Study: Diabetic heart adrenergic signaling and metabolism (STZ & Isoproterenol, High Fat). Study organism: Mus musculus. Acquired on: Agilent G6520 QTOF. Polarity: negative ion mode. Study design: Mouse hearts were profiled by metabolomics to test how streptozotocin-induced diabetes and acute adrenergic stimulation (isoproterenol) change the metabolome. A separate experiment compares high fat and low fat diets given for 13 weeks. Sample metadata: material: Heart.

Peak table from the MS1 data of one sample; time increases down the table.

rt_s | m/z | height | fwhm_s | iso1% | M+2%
1828 | 501.265 | 7.2e2 | 32 | - | -
1829 | 318.887 | 8.9e2 | 38 | - | -
1830 | 407.158 | 7.3e2 | 68 | - | -
1830 | 489.277 | 7.0e2 | 9 | - | -
1831 | 202.057 | 7.3e2 | 28 | - | -
1831 | 227.201 | 7.2e2 | 9 | - | -
1831 | 517.272 | 7.0e2 | 9 | - | -
1832 | 330.980 | 8.9e2 | 31 | - | -
1832 | 466.125 | 6.8e2 | 15 | - | -
1833 | 345.090 | 7.6e2 | 5 | - | -
1833 | 234.998 | 7.1e2 | 7 | - | -
1834 | 367.241 | 1.1e3 | 4 | - | -
1834 | 120.039 | 9.2e2 | 17 | - | -
1834 | 230.989 | 7.0e2 | 22 | - | -
1835 | 966.003 | 7.1e2 | 57 | - | -
1835 | 407.269 | 6.8e2 | 10 | - | -
1837 | 174.061 | 1.5e3 | 98 | - | -
1837 | 195.909 | 1.5e3 | 40 | - | -
1837 | 432.267 | 7.3e2 | 38 | - | -
1838 | 111.002 | 1.1e3 | 50 | - | -
1838 | 515.284 | 7.4e2 | 24 | - | -
1838 | 241.219 | 6.9e2 | 49 | - | -
1838 | 361.192 | 6.8e2 | 13 | - | -
1839 | 318.884 | 8.0e2 | 29 | - | -
1839 | 293.181 | 7.7e2 | 18 | - | -
1840 | 525.342 | 8.4e2 | 38 | - | -
1841 | 292.893 | 1.2e3 | 86 | - | -
1841 | 230.918 | 8.0e2 | 73 | - | -
1841 | 302.930 | 7.5e2 | 59 | - | -
1843 | 280.987 | 7.3e2 | 7 | - | -
1844 | 367.243 | 1.1e3 | 9 | - | -
1845 | 249.038 | 1.5e3 | 7 | - | -
1845 | 259.923 | 1.2e3 | 65 | - | -
1845 | 188.941 | 7.9e2 | 17 | - | -
1845 | 253.020 | 7.0e2 | 8 | - | -
1845 | 339.036 | 6.9e2 | 13 | - | -
1846 | 260.921 | 9.5e2 | 46 | - | -
1847 | 422.230 | 6.9e2 | 11 | - | -
1847 | 318.150 | 6.9e2 | 25 | - | -
1848 | 212.083 | 7.2e2 | 29 | - | -
1848 | 155.948 | 7.1e2 | 38 | - | -
1849 | 265.029 | 7.6e2 | 14 | - | -
1850 | 442.137 | 1.4e3 | 93 | - | -
1850 | 274.055 | 9.2e2 | 23 | - | -
1851 | 208.071 | 1.5e3 | 19 | - | -
1851 | 276.933 | 7.5e2 | 25 | - | -
1852 | 195.908 | 1.4e3 | 42 | - | -
1852 | 367.248 | 1.2e3 | 19 | - | -
1852 | 430.975 | 9.3e2 | 17 | - | -
1853 | 325.186 | 8.7e2 | 61 | - | -
1853 | 637.205 | 8.4e2 | 12 | - | -
1853 | 280.983 | 7.4e2 | 15 | - | -
1853 | 489.276 | 7.0e2 | 17 | - | -
1855 | 465.132 | 1.3e3 | 17 | - | -
1856 | 261.127 | 6.9e2 | 8 | - | -
1858 | 274.883 | 9.2e2 | 47 | - | -
1860 | 156.951 | 1.0e3 | 9 | - | -
1862 | 249.035 | 1.2e3 | 8 | - | -
1862 | 193.055 | 8.4e2 | 50 | - | -
1863 | 691.982 | 9.0e2 | 13 | - | -
1864 | 196.906 | 1.4e3 | 195 | - | -
1865 | 316.881 | 1.0e3 | 10 | - | -
1865 | 327.031 | 8.7e2 | 16 | - | -
1865 | 440.873 | 7.7e2 | 21 | - | -
1866 | 274.054 | 9.3e2 | 39 | - | -
1866 | 291.099 | 8.7e2 | 25 | - | -
1866 | 430.977 | 8.6e2 | 25 | - | -
1866 | 345.092 | 8.3e2 | 8 | - | -
1866 | 380.905 | 6.9e2 | 15 | - | -
1867 | 120.039 | 8.8e2 | 6 | - | -
1868 | 249.040 | 1.1e3 | 41 | - | -
1868 | 260.924 | 7.9e2 | 8 | - | -
1869 | 487.289 | 7.2e2 | 11 | - | -
1871 | 197.810 | 7.6e2 | 45 | - | -
1872 | 465.140 | 1.2e3 | 5 | - | -
1872 | 637.210 | 9.2e2 | 101 | 45 | -
1872 | 155.949 | 8.7e2 | 27 | - | -
1872 | 345.087 | 8.3e2 | 11 | - | -
1872 | 332.917 | 7.0e2 | 55 | - | -
1873 | 636.213 | 7.5e2 | 95 | - | -
1876 | 318.148 | 7.1e2 | 25 | - | -
1877 | 367.246 | 1.1e3 | 17 | - | -
1877 | 302.932 | 7.3e2 | 6 | - | -
1878 | 197.812 | 7.3e2 | 17 | - | -
1878 | 188.941 | 7.2e2 | 64 | - | -
1879 | 259.923 | 1.2e3 | 13 | - | -
1879 | 334.147 | 7.8e2 | 13 | - | -
1879 | 335.905 | 7.7e2 | 65 | - | -
1879 | 280.905 | 6.8e2 | 63 | - | -
1882 | 253.021 | 7.4e2 | 29 | - | -
1882 | 332.272 | 1.4e3 | 59 | - | -
1882 | 345.089 | 1.0e3 | 28 | - | -
1883 | 198.954 | 1.1e3 | 8 | - | -
1886 | 330.921 | 1.2e3 | 12 | - | -
1886 | 287.913 | 7.4e2 | 20 | - | -
1887 | 156.951 | 8.7e2 | 20 | - | -
1888 | 487.281 | 7.2e2 | 28 | - | -
1888 | 280.987 | 6.9e2 | 32 | - | -
1889 | 273.885 | 1.0e3 | 101 | - | -
1889 | 1010.008 | 7.4e2 | 57 | - | -
1889 | 180.991 | 6.9e2 | 14 | - | -
1890 | 389.309 | 8.8e2 | 27 | - | -
1890 | 171.140 | 6.9e2 | 8 | - | -
1891 | 198.957 | 1.1e3 | 11 | - | -
1891 | 234.999 | 8.9e2 | 10 | - | -
1891 | 212.081 | 8.5e2 | 12 | - | -
1893 | 249.038 | 1.4e3 | 36 | - | -
1893 | 265.151 | 1.1e3 | 10 | - | -
1894 | 174.954 | 8.6e2 | 9 | - | -
1894 | 711.945 | 8.1e2 | 31 | - | -
1894 | 600.239 | 7.5e2 | 66 | - | -
1894 | 965.993 | 7.4e2 | 19 | - | -
1894 | 407.160 | 7.0e2 | 15 | - | -
1895 | 325.184 | 8.0e2 | 27 | - | -
1896 | 193.055 | 8.8e2 | 7 | - | -
1896 | 141.017 | 7.2e2 | 16 | - | -
1896 | 311.913 | 7.0e2 | 9 | - | -
1897 | 227.203 | 8.2e2 | 52 | - | -
1897 | 120.039 | 8.2e2 | 9 | - | -
1898 | 253.021 | 6.8e2 | 7 | - | -
1899 | 465.135 | 1.3e3 | 13 | - | -
1899 | 132.871 | 8.5e2 | 76 | - | -
1899 | 318.147 | 7.4e2 | 18 | - | -
1900 | 465.129 | 1.4e3 | 23 | - | -
1900 | 330.921 | 1.3e3 | 124 | - | -
1900 | 265.148 | 1.2e3 | 20 | - | -
1900 | 337.901 | 7.2e2 | 12 | - | -
1901 | 174.957 | 1.2e3 | 33 | - | -
1901 | 991.953 | 9.9e2 | 264 | - | -
1901 | 337.897 | 7.3e2 | 11 | - | -
1902 | 198.955 | 1.4e3 | 12 | - | -
1902 | 422.232 | 1.1e3 | 81 | - | -
1902 | 256.237 | 7.0e2 | 37 | - | -
1904 | 274.058 | 8.7e2 | 5 | - | -
1905 | 389.311 | 1.0e3 | 23 | - | -
1905 | 227.203 | 9.6e2 | 5 | - | -
1907 | 265.029 | 7.7e2 | 62 | - | -
1909 | 407.163 | 8.0e2 | 17 | - | -
1909 | 330.978 | 7.4e2 | 15 | - | -
1911 | 367.242 | 1.2e3 | 7 | - | -
1911 | 1010.002 | 7.8e2 | 38 | - | -
1912 | 280.905 | 7.0e2 | 12 | - | -
1913 | 316.883 | 1.2e3 | 56 | - | -
1913 | 318.151 | 7.1e2 | 28 | - | -
1914 | 329.289 | 1.2e3 | 225 | - | -
1914 | 261.061 | 7.0e2 | 9 | - | -
1915 | 332.272 | 1.3e3 | 128 | - | -
1915 | 330.973 | 8.7e2 | 9 | - | -
1916 | 430.979 | 7.2e2 | 71 | - | -
1917 | 177.043 | 1.4e3 | 78 | - | -
1917 | 314.907 | 9.9e2 | 126 | - | -
1917 | 261.058 | 7.8e2 | 11 | - | -
1917 | 241.219 | 6.9e2 | 21 | - | -
1918 | 280.985 | 6.8e2 | 25 | - | -
1919 | 636.215 | 8.3e2 | 44 | - | -
1920 | 635.207 | 1.2e3 | 8 | - | -
1920 | 274.882 | 8.9e2 | 26 | - | -
1920 | 195.034 | 6.8e2 | 10 | - | -
1922 | 327.029 | 9.8e2 | 71 | - | -
1922 | 120.035 | 7.5e2 | 11 | - | -
1923 | 209.070 | 8.2e2 | 85 | - | -
1923 | 318.885 | 8.0e2 | 24 | - | -
1923 | 291.101 | 7.3e2 | 24 | - | -
1924 | 487.287 | 6.9e2 | 9 | - | -
1925 | 259.922 | 1.3e3 | 77 | - | -
1925 | 141.016 | 6.8e2 | 19 | - | -
1928 | 265.149 | 1.1e3 | 19 | - | -
1929 | 367.245 | 1.4e3 | 105 | - | -
1929 | 260.921 | 8.5e2 | 40 | - | -
1931 | 292.890 | 8.1e2 | 4 | - | -
1931 | 227.204 | 7.9e2 | 23 | - | -
1932 | 230.919 | 8.2e2 | 27 | - | -
1933 | 635.211 | 1.5e3 | 192 | - | -
1933 | 828.990 | 8.6e2 | 42 | - | -
1933 | 358.883 | 7.0e2 | 36 | - | -
1934 | 132.869 | 7.4e2 | 75 | - | -
1934 | 242.964 | 7.3e2 | 12 | - | -
1935 | 274.054 | 9.8e2 | 32 | - | -
1935 | 193.056 | 9.5e2 | 73 | - | -
1935 | 290.061 | 7.3e2 | 20 | - | -
1937 | 345.094 | 7.7e2 | 17 | - | -
1939 | 380.977 | 8.7e2 | 57 | - | -
1940 | 234.924 | 1.3e3 | 93 | - | -
1940 | 465.135 | 1.2e3 | 38 | - | -
1940 | 141.016 | 7.5e2 | 16 | - | -
1942 | 276.935 | 7.4e2 | 18 | - | -
1942 | 162.841 | 7.1e2 | 19 | - | -
1942 | 1023.360 | 6.9e2 | 44 | - | -
1943 | 519.111 | 8.1e2 | 47 | - | -
1944 | 407.160 | 8.6e2 | 72 | - | -
1945 | 273.882 | 7.4e2 | 6 | - | -
1946 | 345.089 | 1.0e3 | 37 | - | -
1946 | 274.054 | 9.8e2 | 17 | - | -
1948 | 1122.019 | 9.0e2 | 190 | - | -
1948 | 174.954 | 8.1e2 | 8 | - | -
1948 | 287.914 | 7.3e2 | 43 | - | -
1949 | 227.200 | 8.5e2 | 32 | - | -
1949 | 327.032 | 8.1e2 | 13 | - | -
1952 | 193.054 | 1.0e3 | 11 | - | -
1952 | 291.102 | 7.8e2 | 15 | - | -
1952 | 287.911 | 6.8e2 | 8 | - | -
1952 | 273.885 | 6.8e2 | 23 | - | -
1953 | 369.242 | 7.0e2 | 32 | - | -
1954 | 212.084 | 1.1e3 | 33 | - | -
1954 | 637.210 | 9.2e2 | 86 | - | -
1954 | 120.038 | 9.1e2 | 62 | - | -
1954 | 693.970 | 8.3e2 | 14 | - | -
1954 | 260.920 | 8.0e2 | 43 | - | -
1954 | 318.882 | 7.3e2 | 27 | - | -
1955 | 292.894 | 1.0e3 | 26 | - | -
1956 | 195.813 | 7.5e2 | 112 | - | -
1959 | 314.906 | 1.0e3 | 12 | - | -
1960 | 407.154 | 7.2e2 | 13 | - | -
1961 | 195.906 | 1.3e3 | 17 | - | -
1961 | 135.896 | 7.5e2 | 15 | - | -
1963 | 263.010 | 1.4e3 | 24 | - | -
1963 | 465.130 | 1.3e3 | 7 | - | -
1963 | 265.149 | 1.1e3 | 138 | - | -
1965 | 197.809 | 7.7e2 | 80 | - | -
1965 | 487.281 | 7.5e2 | 23 | - | -
1965 | 230.988 | 7.4e2 | 25 | - | -
1965 | 335.904 | 6.9e2 | 20 | - | -
1966 | 227.200 | 8.0e2 | 9 | - | -
1967 | 465.139 | 1.2e3 | 21 | - | -
1967 | 259.924 | 9.1e2 | 23 | - | -
1967 | 292.894 | 9.0e2 | 7 | - | -
1968 | 156.949 | 6.8e2 | 24 | - | -
1970 | 157.125 | 7.2e2 | 23 | - | -
1971 | 249.038 | 1.2e3 | 15 | - | -
1971 | 265.033 | 6.8e2 | 10 | - | -
1972 | 159.846 | 1.1e3 | 11 | - | -
1972 | 290.065 | 7.0e2 | 28 | - | -
1973 | 337.898 | 7.1e2 | 23 | - | -
1973 | 361.192 | 6.8e2 | 9 | - | -
1974 | 291.097 | 7.0e2 | 16 | - | -
1974 | 261.058 | 6.9e2 | 69 | - | -
1975 | 422.228 | 8.6e2 | 11 | - | -
1975 | 156.952 | 7.2e2 | 6 | - | -
1976 | 274.055 | 9.0e2 | 21 | - | -
1976 | 292.890 | 8.2e2 | 13 | - | -
1977 | 327.029 | 1.0e3 | 35 | - | -
1977 | 318.884 | 7.5e2 | 45 | - | -
1978 | 233.926 | 1.5e3 | 92 | - | -
1978 | 141.015 | 8.0e2 | 20 | - | -
1979 | 174.958 | 9.3e2 | 53 | - | -
1982 | 202.055 | 9.3e2 | 37 | - | -
1982 | 318.148 | 6.8e2 | 17 | - | -
1983 | 136.935 | 1.3e3 | 8 | - | -
1983 | 430.980 | 7.7e2 | 20 | - | -
1984 | 274.052 | 1.0e3 | 18 | - | -
1985 | 636.212 | 8.3e2 | 43 | - | -
1986 | 198.956 | 1.3e3 | 115 | - | -
1987 | 345.093 | 7.9e2 | 9 | - | -
1988 | 422.232 | 9.4e2 | 16 | - | -
1989 | 235.000 | 8.3e2 | 57 | - | -
1991 | 966.001 | 7.6e2 | 53 | - | -
1991 | 828.991 | 6.9e2 | 38 | - | -
1992 | 599.239 | 1.2e3 | 8 | - | -
1992 | 174.956 | 8.9e2 | 10 | - | -
1992 | 330.977 | 7.1e2 | 13 | - | -
1993 | 274.055 | 1.2e3 | 94 | - | -
1993 | 259.923 | 1.0e3 | 37 | - | -
1995 | 138.941 | 6.9e2 | 21 | - | -
1998 | 314.907 | 1.1e3 | 41 | - | -
1998 | 327.025 | 7.5e2 | 11 | - | -
1998 | 230.918 | 7.3e2 | 46 | - | -
1999 | 465.135 | 1.3e3 | 30 | - | -
1999 | 345.088 | 8.3e2 | 17 | - | -
1999 | 260.919 | 7.8e2 | 26 | - | -
1999 | 265.026 | 7.3e2 | 23 | - | -
1999 | 311.913 | 6.8e2 | 9 | - | -
2002 | 248.972 | 1.2e3 | 11 | - | -
2003 | 120.037 | 8.4e2 | 13 | - | -
2003 | 407.162 | 8.3e2 | 4 | - | -
2004 | 209.066 | 6.9e2 | 13 | - | -
2005 | 193.057 | 8.6e2 | 22 | - | -
2005 | 432.265 | 6.9e2 | 29 | - | -
2006 | 260.921 | 9.4e2 | 38 | - | -
2009 | 465.140 | 1.3e3 | 17 | - | -
2009 | 380.975 | 7.1e2 | 18 | - | -
2010 | 327.029 | 1.1e3 | 15 | - | -
2010 | 345.092 | 9.8e2 | 36 | - | -
2013 | 156.947 | 7.2e2 | 13 | - | -
2017 | 256.238 | 7.4e2 | 28 | - | -
2018 | 330.922 | 1.0e3 | 37 | - | -
2018 | 600.237 | 7.2e2 | 78 | - | -
2020 | 249.037 | 1.1e3 | 8 | - | -
2021 | 291.099 | 7.5e2 | 22 | - | -
2021 | 329.093 | 7.3e2 | 46 | - | -
2021 | 369.244 | 7.1e2 | 63 | - | -
2022 | 176.897 | 1.6e3 | 29 | - | -
2022 | 193.055 | 8.3e2 | 25 | - | -
2022 | 332.920 | 7.6e2 | 15 | - | -
2024 | 392.293 | 1.4e3 | 265 | - | -
2024 | 233.924 | 1.0e3 | 5 | - | -
2024 | 227.201 | 8.0e2 | 35 | - | -
2025 | 330.980 | 8.0e2 | 14 | - | -
2025 | 318.884 | 7.1e2 | 21 | - | -
2025 | 693.975 | 7.1e2 | 16 | - | -
2026 | 212.082 | 8.1e2 | 59 | - | -
2026 | 230.988 | 7.2e2 | 14 | - | -
2029 | 192.073 | 8.2e2 | 10 | - | -
2030 | 174.956 | 8.1e2 | 38 | - | -
2031 | 177.043 | 1.4e3 | 75 | - | -
2031 | 234.999 | 9.0e2 | 55 | - | -
2031 | 444.134 | 8.0e2 | 61 | - | -
2031 | 171.140 | 7.2e2 | 78 | - | -
2032 | 327.031 | 1.0e3 | 37 | - | -
2033 | 249.041 | 1.5e3 | 20 | - | -
2033 | 259.922 | 1.0e3 | 67 | - | -
2033 | 380.978 | 8.6e2 | 38 | - | -
2034 | 291.103 | 8.9e2 | 5 | - | -
2035 | 276.934 | 7.8e2 | 30 | - | -
2035 | 280.987 | 6.9e2 | 19 | - | -
2038 | 603.961 | 6.8e2 | 18 | - | -
2041 | 828.990 | 7.9e2 | 53 | - | -
2043 | 135.897 | 7.2e2 | 28 | - | -
2045 | 407.158 | 7.6e2 | 54 | - | -
2046 | 465.130 | 1.3e3 | 14 | - | -
2046 | 637.211 | 1.0e3 | 77 | - | -
2046 | 265.028 | 6.9e2 | 27 | - | -
2047 | 288.911 | 1.3e3 | 24 | - | -
2052 | 120.040 | 9.3e2 | 11 | - | -
2054 | 263.008 | 1.2e3 | 21 | - | -
2054 | 345.091 | 9.8e2 | 16 | - | -
2054 | 260.924 | 7.5e2 | 10 | - | -
2055 | 519.114 | 7.9e2 | 86 | - | -
2056 | 260.921 | 8.1e2 | 27 | - | -
2057 | 332.922 | 8.3e2 | 10 | - | -
2057 | 339.039 | 7.3e2 | 8 | - | -
2059 | 314.905 | 8.2e2 | 42 | - | -
2060 | 327.027 | 9.2e2 | 16 | - | -
2060 | 966.002 | 7.7e2 | 33 | - | -
2064 | 209.070 | 7.7e2 | 88 | - | -
2064 | 325.182 | 7.0e2 | 11 | - | -
2065 | 519.109 | 7.3e2 | 11 | - | -
2066 | 422.228 | 9.1e2 | 8 | - | -
2067 | 330.920 | 1.4e3 | 38 | - | -
2068 | 636.213 | 9.7e2 | 106 | - | -
2068 | 314.912 | 7.4e2 | 15 | - | -
2068 | 202.056 | 7.1e2 | 25 | - | -
2069 | 345.090 | 1.1e3 | 25 | - | -
2070 | 329.097 | 7.3e2 | 15 | - | -
2071 | 406.158 | 1.3e3 | 8 | - | -
2073 | 318.885 | 7.4e2 | 12 | - | -
2074 | 407.158 | 7.3e2 | 27 | - | -
2076 | 193.055 | 8.6e2 | 21 | - | -
2077 | 263.009 | 1.0e3 | 5 | - | -
2077 | 196.907 | 9.5e2 | 7 | - | -
2082 | 291.096 | 9.2e2 | 5 | - | -
2085 | 465.132 | 1.3e3 | 38 | - | -
2090 | 193.057 | 9.1e2 | 14 | - | -
2093 | 209.072 | 7.0e2 | 13 | - | -
2095 | 176.982 | 6.8e2 | 15 | - | -
